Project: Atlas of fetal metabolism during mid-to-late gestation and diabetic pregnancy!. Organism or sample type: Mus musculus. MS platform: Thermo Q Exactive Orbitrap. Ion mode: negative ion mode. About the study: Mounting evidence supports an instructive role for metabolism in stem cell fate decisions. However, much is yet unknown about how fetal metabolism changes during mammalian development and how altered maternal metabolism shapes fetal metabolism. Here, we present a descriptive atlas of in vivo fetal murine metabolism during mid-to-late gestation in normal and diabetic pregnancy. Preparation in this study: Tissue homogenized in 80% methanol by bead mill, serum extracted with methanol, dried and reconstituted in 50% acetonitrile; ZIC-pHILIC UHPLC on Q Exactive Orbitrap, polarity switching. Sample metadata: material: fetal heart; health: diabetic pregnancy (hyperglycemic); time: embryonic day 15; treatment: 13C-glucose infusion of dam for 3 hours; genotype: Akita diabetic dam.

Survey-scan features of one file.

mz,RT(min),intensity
182.9442,0.38,2.1e4
184.9472,0.49,1.2e4
184.9931,0.66,9.9e3
183.0302,0.77,2.5e4
182.9346,0.83,1.0e5
182.9864,0.88,8.0e4
166.0468,1.05,3.4e4
184.9508,1.05,2.5e4
184.9369,1.05,1.5e4
169.1217,1.05,1.0e4
244.1182,1.05,9.5e3
134.9596,1.05,9.2e3
166.0244,1.11,1.3e4
166.0685,1.11,1.1e4
166.0309,1.17,3.9e4
166.0782,1.17,3.3e4
184.9893,1.17,2.6e4
94.9916,1.17,1.2e4
182.8962,1.33,3.8e4
865.5001,1.39,2.2e5
881.5154,1.43,2.3e5
339.3255,1.43,2.3e5
77.5893,1.43,2.2e5
547.2377,1.43,2.0e5
182.9371,1.43,1.2e5
337.3105,1.48,2.4e5
387.1831,1.48,2.4e5
323.1681,1.48,1.9e5
375.3109,1.52,2.3e5
183.0097,1.52,2.0e5
418.3164,1.52,1.8e5
93.6186,1.52,1.4e5
79.9554,1.52,1.0e5
77.4767,1.57,2.2e5
233.1540,1.57,2.1e5
280.6373,1.57,1.8e5
376.2150,1.61,2.2e5
321.2096,1.61,2.1e5
221.1536,1.61,2.0e5
70.3168,1.61,2.0e5
301.2007,1.61,1.9e5
298.2743,1.66,2.4e5
323.2330,1.70,2.3e5
208.1332,1.70,2.2e5
85.0280,1.70,2.1e5
476.2764,1.70,1.9e5
460.1596,1.70,1.5e5
209.1172,1.70,1.3e5
433.1493,1.75,2.3e5
163.1114,1.75,2.2e5
283.2980,1.75,2.0e5
182.9895,1.75,1.2e5
436.2816,1.80,2.3e5
155.0700,1.80,2.1e5
99.0436,1.80,2.1e5
177.0909,1.80,1.8e5
307.2110,1.80,1.6e5
225.1123,1.80,1.3e5
153.0907,1.80,1.3e5
749.5285,1.85,9.8e4
381.2023,1.85,8.5e4
201.1120,1.89,2.1e5
213.1122,1.89,1.9e5
136.0389,1.89,1.7e5
145.1219,1.89,1.5e5
243.1227,1.89,1.0e5
151.0385,1.89,8.6e4
243.1592,1.94,2.4e5
238.1268,1.94,2.3e5
311.0762,1.94,2.3e5
172.1330,1.94,2.2e5
274.1651,1.94,2.2e5
203.0913,1.94,2.0e5
172.0966,1.94,1.9e5
229.1437,1.94,1.4e5
215.0914,1.94,1.3e5
127.0385,1.94,1.3e5
217.1071,1.94,1.3e5
213.0760,1.94,9.9e4
199.0058,2.04,2.0e5
244.1181,2.04,1.2e5
174.0218,2.04,7.7e4
165.0544,2.04,6.6e4
188.0916,2.08,1.4e5
259.1655,2.08,1.3e5
113.0228,2.08,8.7e4
213.9626,2.08,8.3e4
303.1917,2.08,4.5e4
187.0599,2.08,3.4e4
171.0108,2.14,9.8e4
214.9871,2.14,7.5e4
137.0229,2.14,7.2e4
116.9270,2.14,6.5e4
185.0442,2.14,2.8e4
103.0750,2.19,1.5e5
172.0391,2.19,1.2e5
242.0063,2.19,1.0e5
206.0212,2.19,9.7e4
170.1002,2.19,6.2e4
665.2994,2.19,5.4e4
193.0165,2.19,4.8e4
208.0601,2.19,4.6e4
217.0609,2.19,3.5e4
92.0202,2.19,2.6e4
200.0916,2.24,1.4e5
206.1385,2.24,9.7e4
120.9911,2.29,7.9e4
189.0294,2.29,5.2e4
171.1125,2.29,4.5e4
234.0431,2.29,4.2e4
287.1604,2.29,2.9e4
166.0647,2.29,2.4e4
296.0813,2.34,8.0e4
166.0214,2.34,2.2e4
295.1090,2.34,2.0e4
182.9906,2.39,1.0e5
158.0808,2.39,6.4e4
120.9214,2.39,5.3e4
166.0759,2.39,4.1e4
184.9870,2.39,3.8e4
108.0202,2.39,3.7e4
110.0233,2.39,2.8e4
166.0596,2.39,2.7e4
276.1444,2.39,2.4e4
188.0338,2.39,2.3e4
221.0809,2.39,2.1e4
185.0267,2.39,1.7e4
241.0819,2.44,8.0e4
93.0331,2.44,7.9e4
182.9707,2.44,7.6e4
361.0450,2.44,6.0e4
173.0344,2.44,5.8e4
131.0333,2.44,5.7e4
183.0286,2.44,4.0e4
89.0413,2.44,3.8e4
152.0340,2.44,3.1e4
280.2158,2.44,2.9e4
186.1398,2.44,2.7e4
246.9608,2.44,2.4e4
390.1075,2.44,1.9e4
161.0344,2.44,1.7e4
99.0437,2.50,1.7e5
377.1411,2.50,8.6e4
135.9436,2.50,8.6e4
99.0073,2.50,6.8e4
188.9852,2.50,5.6e4
182.8972,2.50,4.5e4
167.0524,2.50,3.1e4
192.9894,2.50,2.5e4
127.0499,2.50,2.3e4
253.0796,2.50,1.6e4
125.0340,2.55,2.2e5
154.9971,2.55,1.1e5
182.9302,2.55,4.1e4
135.0105,2.55,3.4e4
166.0310,2.55,3.3e4
182.9458,2.55,3.0e4
111.0074,2.55,2.9e4
126.0546,2.55,2.6e4
188.1164,2.55,2.2e4
191.0912,2.55,2.1e4
121.0074,2.60,1.4e5
182.9539,2.60,7.4e4
121.1341,2.60,5.2e4
120.9234,2.60,3.4e4
120.0201,2.60,3.1e4
279.1010,2.60,2.4e4
121.0747,2.60,2.4e4
253.2166,2.60,1.9e4
304.0779,2.60,1.8e4
122.0344,2.66,1.1e5
237.0906,2.66,1.1e5
184.9666,2.66,6.5e4
166.9560,2.66,3.4e4
210.0795,2.66,3.3e4
618.3235,2.66,2.9e4
646.3108,2.66,2.8e4
183.0649,2.66,2.7e4
219.0866,2.66,2.2e4
138.9861,2.66,2.1e4
130.0575,2.66,2.0e4
223.0274,2.66,1.5e4
203.1107,2.66,1.5e4
151.0498,2.71,9.7e4
122.0361,2.71,6.2e4
190.0168,2.71,4.2e4
182.9779,2.71,3.3e4
174.1122,2.71,2.8e4
217.0707,2.71,2.3e4
439.1741,2.71,2.1e4
240.1427,2.71,2.0e4
166.0130,2.71,1.9e4
375.1561,2.71,1.8e4
242.9819,2.76,1.6e5
176.0374,2.76,1.6e5
208.0942,2.76,1.2e5
182.9348,2.76,1.1e5
231.1341,2.76,5.0e4
397.1996,2.76,4.8e4
161.0807,2.76,3.3e4
